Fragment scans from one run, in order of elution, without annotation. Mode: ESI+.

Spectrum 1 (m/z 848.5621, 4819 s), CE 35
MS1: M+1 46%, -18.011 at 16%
340.223:15 446.317:21 523.527:10 537.256:15 657.574:14 690.568:4 712.697:11 730.330:12 777.458:4 805.564:11 812.645:15 813.384:47 829.834:12 830.875:72 831.736:100 832.790:21

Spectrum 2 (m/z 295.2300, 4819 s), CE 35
137.024:1 138.997:1 149.191:1 151.118:1 159.025:1 160.988:2 163.119:1 166.047:1 171.018:1 179.187:4 193.145:2 195.201:2 207.082:2 213.235:1 217.099:1 219.164:1 235.203:4 237.206:2 249.205:2 253.152:3 259.221:8 267.127:2 277.238:100 286.261:2

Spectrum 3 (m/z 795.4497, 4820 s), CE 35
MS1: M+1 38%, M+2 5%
409.430:50 411.421:34 423.306:19 423.983:16 438.221:17 466.542:38 574.433:40 581.406:88 583.333:89 597.629:21 621.575:45 644.160:22 658.031:56 662.099:21 748.888:22 776.717:100

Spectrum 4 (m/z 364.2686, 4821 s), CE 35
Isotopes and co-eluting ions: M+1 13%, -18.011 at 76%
112.982:10 114.913:16 139.153:14 141.062:24 143.021:19 157.083:25 162.991:7 164.874:17 169.173:51 175.153:12 177.164:10 191.047:53 191.807:11 202.930:5 206.853:29 260.904:7 277.268:78 294.285:5 295.265:43 310.310:16 311.322:11 313.272:46 315.377:29 319.284:25 323.088:52 328.693:72 346.279:100 347.094:47

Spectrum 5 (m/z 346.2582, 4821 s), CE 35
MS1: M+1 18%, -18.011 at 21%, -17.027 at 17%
136.844:16 141.119:9 143.033:10 147.069:10 149.159:19 151.035:27 160.856:10 164.975:10 182.833:14 192.874:15 195.161:11 207.006:12 211.079:48 225.065:19 232.949:18 235.277:29 237.061:42 241.214:13 242.002:12 248.079:14 253.189:19 255.255:15 267.175:13 275.229:66 279.140:23 282.836:12 293.275:65 297.201:65 303.103:11 310.244:17 310.936:27 314.990:31 315.810:11 326.292:10 328.193:100 329.075:61

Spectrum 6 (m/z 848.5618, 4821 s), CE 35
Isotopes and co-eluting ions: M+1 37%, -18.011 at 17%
353.223:4 393.198:6 455.035:4 463.529:2 550.323:2 563.829:11 621.642:4 705.480:7 714.899:5 717.346:5 726.029:1 729.895:3 730.916:2 731.598:4 748.795:4 749.509:3 775.148:4 805.391:3 813.143:12 813.745:3 821.200:1 830.564:24 831.459:100 832.314:2

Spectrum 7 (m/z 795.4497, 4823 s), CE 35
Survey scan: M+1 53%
377.019:26 381.144:44 427.007:12 453.019:22 542.356:41 612.841:12 645.125:8 653.981:11 692.903:5 735.649:20 758.520:22 775.586:100 777.263:17

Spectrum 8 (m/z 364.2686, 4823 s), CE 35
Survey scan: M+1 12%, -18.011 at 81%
113.085:35 135.003:40 136.914:31 156.972:9 161.133:12 179.216:10 189.155:11 197.073:7 201.064:16 211.114:50 226.968:5 235.241:7 259.188:21 265.134:10 283.156:21 294.060:14 296.053:7 315.341:13 322.387:6 323.032:25 328.041:8 328.664:8 345.719:68 346.396:100 347.204:12

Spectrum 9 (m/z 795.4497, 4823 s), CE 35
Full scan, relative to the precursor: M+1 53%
249.028:49 376.077:30 440.402:38 467.427:30 686.071:40 697.405:43 778.270:100 779.212:33

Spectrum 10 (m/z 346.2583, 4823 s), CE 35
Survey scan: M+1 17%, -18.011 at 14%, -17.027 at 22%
130.988:1 140.937:6 149.010:3 150.969:7 162.908:4 167.170:10 181.085:3 185.141:2 191.839:4 194.955:5 198.091:4 203.030:4 209.051:4 227.072:12 235.155:16 239.285:7 251.063:8 253.289:9 267.277:7 269.285:2 275.209:20 282.113:7 297.171:15 300.022:14 311.229:6 315.160:20 319.789:4 328.650:100 331.411:4

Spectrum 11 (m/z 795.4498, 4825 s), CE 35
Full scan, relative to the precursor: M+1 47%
351.388:10 352.182:15 461.510:13 470.517:19 539.704:24 620.251:18 625.701:12 639.650:40 645.496:12 685.137:15 716.734:8 725.544:22 729.499:14 740.808:25 751.140:10 772.789:25 778.119:100

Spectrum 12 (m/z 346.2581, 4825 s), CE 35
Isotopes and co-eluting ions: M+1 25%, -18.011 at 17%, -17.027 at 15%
107.074:2 149.155:4 153.152:9 155.093:15 160.165:3 160.809:4 167.141:2 169.042:16 171.198:5 183.061:10 185.037:4 186.995:4 191.030:4 195.236:2 197.119:7 199.165:7 214.238:7 218.174:4 221.253:4 223.080:3 226.046:10 235.062:16 253.179:5 261.281:5 269.298:2 275.293:27 278.803:12 293.342:46 295.245:3 297.101:14 309.278:2 311.230:9 315.048:12 328.007:73 328.985:100 336.853:14

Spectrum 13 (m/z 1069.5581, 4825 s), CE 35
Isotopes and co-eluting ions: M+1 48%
309.374:34 623.569:31 737.421:19 742.320:46 809.219:20 880.363:96 940.583:100 1052.540:40

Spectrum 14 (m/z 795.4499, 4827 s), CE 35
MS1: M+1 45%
231.736:32 398.290:20 440.405:21 470.361:79 532.628:14 549.414:11 565.428:15 581.720:29 628.095:18 636.409:53 660.222:8 685.195:13 695.386:37 706.016:33 721.636:83 728.003:83 753.305:25 760.321:12 764.209:11 778.653:100

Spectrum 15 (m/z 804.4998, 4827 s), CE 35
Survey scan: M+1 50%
277.247:1 369.326:1 373.382:2 413.509:1 505.462:10 527.495:4 529.576:1 609.664:3 612.917:3 627.662:29 628.395:50 631.349:1 645.346:13 646.392:22 662.177:1 668.531:52 670.516:2 686.305:15 723.241:1 725.390:3 740.192:1 743.609:2 744.839:1 750.471:21 768.448:98 785.489:3 786.353:100 787.214:5 795.604:3

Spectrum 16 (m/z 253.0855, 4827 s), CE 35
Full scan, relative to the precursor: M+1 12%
81.008:5 102.851:4 126.973:3 128.984:5 137.007:5 141.105:6 145.147:4 150.952:100 152.032:16 153.058:5 155.150:7 160.926:3 166.126:4 166.950:17 168.880:7 175.212:8 177.102:9 191.235:11 193.065:11 194.221:3 195.087:13 197.003:27 205.957:4 207.097:17 207.913:3 209.098:5 210.152:7 211.120:25 212.041:6 217.229:23 222.873:10 225.000:35 231.967:4 235.259:67 235.875:3 238.111:21

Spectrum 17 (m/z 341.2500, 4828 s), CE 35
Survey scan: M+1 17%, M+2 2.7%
247.247:2 307.251:6 325.297:100

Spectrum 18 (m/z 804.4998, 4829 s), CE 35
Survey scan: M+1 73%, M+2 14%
338.684:1 474.422:1 505.465:5 545.578:1 557.259:2 609.513:2 627.500:8 628.495:53 631.419:1 636.870:1 644.340:2 645.432:7 646.301:18 668.522:61 670.489:4 686.514:9 701.472:1 707.650:1 725.325:4 732.233:2 743.408:4 750.514:21 768.404:84 769.085:1 785.821:8 786.424:100

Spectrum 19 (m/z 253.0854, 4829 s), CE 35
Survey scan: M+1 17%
109.066:10 122.936:19 130.983:6 133.080:5 151.056:100 152.124:28 155.037:3 161.077:12 165.061:34 177.185:12 178.941:3 182.083:8 193.096:55 197.138:26 199.166:2 210.966:18 217.073:60 225.132:40 231.983:14 235.046:82 236.115:7 237.936:17 241.175:9

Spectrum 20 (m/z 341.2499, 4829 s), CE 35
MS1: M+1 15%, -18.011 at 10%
145.083:1 173.108:1 247.032:2 269.296:1 307.262:4 325.231:100

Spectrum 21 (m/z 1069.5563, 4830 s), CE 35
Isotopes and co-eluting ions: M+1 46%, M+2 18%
477.024:45 637.857:20 729.466:47 738.158:100 738.886:79 760.609:87 816.176:30 826.744:18 851.120:33 854.486:44 919.276:35 1033.066:24

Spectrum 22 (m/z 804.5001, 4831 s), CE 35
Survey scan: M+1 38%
320.062:1 505.514:4 544.779:1 545.652:2 627.397:12 628.506:34 630.487:1 645.583:9 646.445:25 652.601:1 654.492:1 668.529:64 685.777:1 686.441:6 710.788:1 724.949:2 727.552:1 743.164:4 743.799:2 750.511:19 767.852:3 768.472:79 786.391:100 787.564:2

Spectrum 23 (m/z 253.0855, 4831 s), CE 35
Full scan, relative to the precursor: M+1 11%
104.996:4 108.858:2 111.036:6 121.067:2 125.091:2 129.025:12 132.865:2 150.927:100 153.112:5 161.152:4 165.197:2 169.216:3 182.905:2 188.929:3 201.082:7 206.203:4 209.890:2 211.112:15 217.218:16 225.098:21 225.852:1 235.183:83 238.202:30

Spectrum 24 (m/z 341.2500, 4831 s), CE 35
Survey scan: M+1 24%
247.244:1 325.202:100

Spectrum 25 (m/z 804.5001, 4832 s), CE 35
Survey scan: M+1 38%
352.370:1 433.370:3 506.192:4 543.161:1 544.807:3 557.319:2 593.553:1 625.803:3 628.304:32 629.538:40 641.393:2 642.744:2 643.603:2 644.659:2 645.443:6 646.533:11 647.399:8 659.502:2 663.492:4 668.539:26 669.469:51 671.386:7 673.357:1 686.341:2 687.437:5 688.758:2 700.369:3 725.986:4 730.560:2 750.513:3 751.650:5 759.683:4 768.295:20 769.348:89 786.389:29 787.360:100

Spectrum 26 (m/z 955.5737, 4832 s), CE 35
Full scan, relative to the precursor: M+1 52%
283.213:3 287.927:4 337.313:22 460.241:8 478.301:100 615.301:5 623.452:5 807.332:2 827.468:4 837.623:3 891.603:2 919.161:4 936.766:10 937.443:3

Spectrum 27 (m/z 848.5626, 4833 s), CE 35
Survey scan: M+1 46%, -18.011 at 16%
277.054:1 309.373:1 487.387:1 554.526:1 680.894:1 708.568:1 728.491:2 729.891:2 730.552:4 733.144:3 776.339:2 787.678:3 794.563:2 812.603:11 830.408:100 831.403:16

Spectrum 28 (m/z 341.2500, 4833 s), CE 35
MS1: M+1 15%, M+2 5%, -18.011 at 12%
120.994:2 122.969:1 135.049:1 147.049:2 149.015:2 161.132:3 177.148:1 203.051:1 205.174:2 231.074:1 245.223:1 247.243:3 305.221:3 323.285:100

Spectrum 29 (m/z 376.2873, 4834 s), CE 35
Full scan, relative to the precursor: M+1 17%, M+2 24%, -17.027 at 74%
120.883:3 122.070:11 155.018:7 173.009:5 188.893:10 191.194:7 221.188:11 250.132:8 253.319:11 273.317:10 287.003:11 294.980:11 297.135:22 305.230:11 309.092:6 327.111:12 331.371:13 332.342:13 341.310:100 344.976:8 358.375:21 359.257:51

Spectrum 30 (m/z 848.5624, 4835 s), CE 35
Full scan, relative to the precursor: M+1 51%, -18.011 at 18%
392.310:2 472.001:7 475.328:3 499.323:3 519.165:1 586.376:4 591.692:2 626.762:4 668.213:2 669.732:1 672.447:1 680.999:3 712.809:4 718.260:3 719.477:4 725.587:2 753.735:2 776.308:4 789.727:2 794.484:8 812.674:15 824.702:1 827.627:1 830.455:100 831.282:5

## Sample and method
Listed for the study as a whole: food metagenome, blank sample
Instrument: LTQ-FT (Thermo Fisher Scientific)
This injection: organism: food metagenome; food: Tofu
Study: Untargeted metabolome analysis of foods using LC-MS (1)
